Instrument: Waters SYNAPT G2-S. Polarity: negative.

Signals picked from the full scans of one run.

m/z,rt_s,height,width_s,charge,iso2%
752.522,755,3.1e3,19,1,19
714.507,756,3.2e3,20,-,-
790.537,764,8.3e4,17,1,13
283.264,764,7.6e4,4,1,-
766.537,764,2.3e4,18,1,25
928.590,764,2.0e4,40,1,17
500.278,764,1.7e4,17,1,11
746.511,764,1.6e4,13,1,17
524.277,764,9.1e3,18,1,-
742.537,764,5.6e3,22,1,-
774.541,764,5.6e3,20,1,-
309.280,764,5.4e3,3,-,-
740.521,764,5.2e3,21,-,-
383.189,764,4.5e3,4,1,-
738.506,764,4.2e3,18,1,-
772.526,764,4.2e3,14,1,-
750.542,764,3.8e3,21,-,-
716.521,764,3.6e3,18,1,-
478.293,764,3.1e3,18,1,-
507.368,777,3.0e3,4,1,-
141.924,802,3.8e4,5,-,-
142.924,802,4.3e3,6,-,-
265.148,803,1.5e5,4,-,-
421.226,803,7.9e4,4,1,-
806.496,803,3.8e4,4,1,12
279.164,803,3.0e4,4,-,-
777.547,803,9.2e3,6,1,19
819.551,803,5.2e3,4,1,-
762.507,803,4.1e3,10,1,-
740.520,803,4.0e3,7,1,-
775.545,803,4.0e3,7,1,-
661.438,803,3.8e3,26,1,-
821.563,803,3.0e3,4,1,-
293.179,804,1.1e5,5,1,-
890.462,804,4.2e4,5,1,20
883.532,804,4.2e4,8,1,-
865.500,804,2.2e4,5,1,26
465.304,804,2.1e4,5,1,3
906.421,804,2.0e4,5,1,23
307.195,804,2.0e4,5,-,-
866.463,804,1.8e4,5,1,10
321.211,804,1.5e4,3,-,-
846.436,804,1.2e4,5,1,29
337.205,804,1.1e4,5,-,-
965.426,804,1.1e4,3,1,44
886.550,804,1.0e4,9,-,-
786.527,804,1.0e4,5,1,15
812.543,804,8.2e3,5,1,19
311.169,804,8.2e3,3,-,-
888.464,804,8.1e3,5,-,-
886.451,804,7.3e3,3,1,-
862.433,804,6.4e3,5,1,-
381.231,804,6.0e3,5,-,-
838.557,804,5.9e3,5,1,15
788.539,804,5.7e3,6,1,-
833.517,804,5.3e3,9,1,-
810.528,804,5.1e3,5,1,-
872.451,804,5.1e3,5,1,-
838.433,804,5.0e3,5,1,-
841.501,804,4.9e3,5,1,-
819.517,804,4.5e3,5,1,-
836.537,804,4.4e3,10,1,-
864.443,804,4.2e3,6,1,-
832.511,804,4.1e3,5,-,-
842.462,804,4.1e3,6,1,-
695.465,804,4.1e3,6,1,-
768.550,804,4.1e3,11,-,-
745.500,804,3.9e3,5,-,-
1028.515,804,3.7e3,5,1,35
719.466,804,3.5e3,5,1,-
881.517,804,3.5e3,10,1,-
840.446,804,3.2e3,5,1,-
936.464,804,3.0e3,3,-,-
764.520,804,3.0e3,11,1,-
493.335,804,3.0e3,5,-,-
325.184,804,2.9e3,6,-,-
116.929,805,4.7e4,4,-,-
957.442,805,3.8e4,4,1,21
216.854,805,3.5e4,3,-,-
134.895,805,3.1e4,4,-,-
600.203,805,2.0e4,4,1,15
874.488,805,1.7e4,5,1,-
983.457,805,1.4e4,4,1,-
136.892,805,1.0e4,4,-,-
985.471,805,9.7e3,4,-,-
624.203,805,8.7e3,4,1,-
275.168,805,8.4e3,4,1,-
199.851,805,7.2e3,3,-,-
794.539,805,7.0e3,8,-,-
117.929,805,5.2e3,5,-,-
99.926,805,4.7e3,4,-,-
793.537,805,4.3e3,4,-,-
626.216,805,4.0e3,4,1,-
578.218,805,3.6e3,5,1,-
900.504,805,2.9e3,5,-,-
855.502,806,3.5e3,9,1,-
857.517,807,1.2e5,8,1,12
802.559,807,6.8e4,7,1,-
500.278,807,5.1e4,6,1,5
885.546,807,2.5e4,9,-,-
524.278,807,2.2e4,6,1,-
887.562,807,2.1e4,9,1,13
742.538,807,1.6e4,8,1,-
828.575,807,9.8e3,7,1,-
861.547,807,9.7e3,10,1,-
478.294,807,8.7e3,7,1,-
526.292,807,8.5e3,6,1,-
744.551,807,6.8e3,10,1,-
835.531,807,6.5e3,10,-,-
528.308,807,5.4e3,5,1,-
476.278,807,4.8e3,6,1,-
796.534,807,4.6e3,7,1,15
303.233,807,3.8e3,7,1,-
750.532,807,3.1e3,9,1,-
498.262,807,3.1e3,6,1,-
804.572,808,3.2e4,7,1,9
830.588,808,6.6e3,7,1,10
568.266,810,4.5e3,8,1,16
714.551,810,3.0e3,5,-,-
715.560,810,2.9e3,4,-,-
248.960,823,4.6e4,8,1,2
316.948,823,4.1e4,7,1,2
112.986,823,3.7e4,8,1,1
384.935,823,3.0e4,7,1,3
452.922,823,2.7e4,7,1,3
520.910,823,2.3e4,7,1,2
588.897,823,2.3e4,6,1,3
180.973,823,1.5e4,8,1,-
656.884,823,1.2e4,5,1,5
724.871,823,8.5e3,5,1,-
792.858,823,7.1e3,5,1,8
860.845,823,5.7e3,5,1,-
928.833,823,5.4e3,6,-,-
740.846,823,3.8e3,6,1,6
996.817,823,3.7e3,5,-,-
604.871,824,4.2e3,7,1,10
672.858,824,4.1e3,7,1,10
536.883,824,3.7e3,7,1,-
876.819,824,3.5e3,6,-,-
808.832,824,3.4e3,6,1,13
944.806,824,3.0e3,6,-,-
1012.792,824,3.0e3,5,1,17
378.918,826,3.4e3,22,-,-
310.931,826,2.9e3,22,-,-
242.944,836,4.7e3,21,-,-
322.887,841,6.3e3,5,1,37
344.836,841,3.8e3,4,-,-
340.859,841,3.1e3,4,-,-
320.886,843,2.9e3,7,-,-
174.956,844,2.2e4,21,1,2
304.914,844,1.4e4,9,1,5
130.966,844,5.8e3,20,-,-
146.961,844,3.0e3,17,-,-
248.961,853,2.9e3,15,-,-
340.835,869,4.7e3,28,-,-
408.823,869,3.0e3,34,-,-
